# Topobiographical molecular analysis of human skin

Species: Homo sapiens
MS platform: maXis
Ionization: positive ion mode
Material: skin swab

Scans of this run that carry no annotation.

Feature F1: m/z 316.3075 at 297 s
strong (>30%): 149.0593 280.2632 298.2743
medium (5-30%): 105.0330 133.0991 147.1169 150.0631 171.1029 189.1639 237.2233 254.2449 268.2628 281.2681 299.2766

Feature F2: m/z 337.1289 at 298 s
strong (>30%): 199.0640 335.2186
medium (5-30%): 91.0543 95.0451 97.0991 109.0643 169.0929 182.9895 225.1051 233.0850 239.1677 247.2100 278.1802 317.2124

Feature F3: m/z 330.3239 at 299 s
strong (>30%): 149.0597 294.2795
medium (5-30%): 105.0340 150.0626 171.0999 181.1197 264.2672 265.2709 293.2038 295.2191 295.2813 296.2210 312.2891 313.2980

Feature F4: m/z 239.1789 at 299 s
strong (>30%): 163.0756
medium (5-30%): 91.0543 95.0508 95.0820 97.1030 99.8692 105.0334 106.0384 123.0464 125.0993 141.0883 164.0815 203.1806 213.9266

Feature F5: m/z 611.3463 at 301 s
strong (>30%): 123.0795 124.0830 125.0974 211.1398 232.1766 247.1006 249.1034 296.1836 334.2103 451.7435 579.3568 591.3486 609.2745 609.3281

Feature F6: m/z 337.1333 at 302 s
strong (>30%): 335.1789 335.2180
medium (5-30%): 107.0863 111.1128 123.0531 127.1199 128.0857 142.0773 165.1273 178.1301 249.1961 257.1010 305.2162 317.2216

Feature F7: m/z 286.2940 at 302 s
strong (>30%): 268.2641
medium (5-30%): 238.2530 250.2519 269.2639
weak (<5%): 97.1031 101.0630 111.1163 113.0641 115.0537 157.1252 240.1035 243.0887 248.2492 262.0564

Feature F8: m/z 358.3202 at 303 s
strong (>30%): 105.0326 163.0762
medium (5-30%): 164.0794 223.1345 340.2841 341.2912
weak (<5%): 96.0831 149.0960 177.1576 202.1080 219.1225 233.2229 251.0922 322.2802

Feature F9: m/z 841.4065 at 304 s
strong (>30%): 129.0699 143.0896 145.0956 169.0992 173.1056 205.0930 221.1335 222.1325 279.1728 421.2061 427.2647 481.2119 541.2297 589.2951

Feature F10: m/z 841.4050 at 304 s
strong (>30%): 143.0850 195.1173 207.0759 219.1164 221.1316 235.1435 237.1487 279.1723 362.1850 435.1932 481.2145 640.3020 721.3115 807.5002

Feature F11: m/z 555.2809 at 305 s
strong (>30%): 91.0524 109.0684 116.0591 119.0854 125.0592 132.0892 145.1019 173.1332 179.1104 365.1879 443.2600 520.3448 523.3773 553.3268

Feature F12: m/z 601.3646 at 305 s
strong (>30%): 365.1360 583.3178
medium (5-30%): 145.0621 227.1299 261.1159 293.2072 366.1405 398.2267 413.2158 443.6954 565.3026 585.3729 599.2648 599.3624
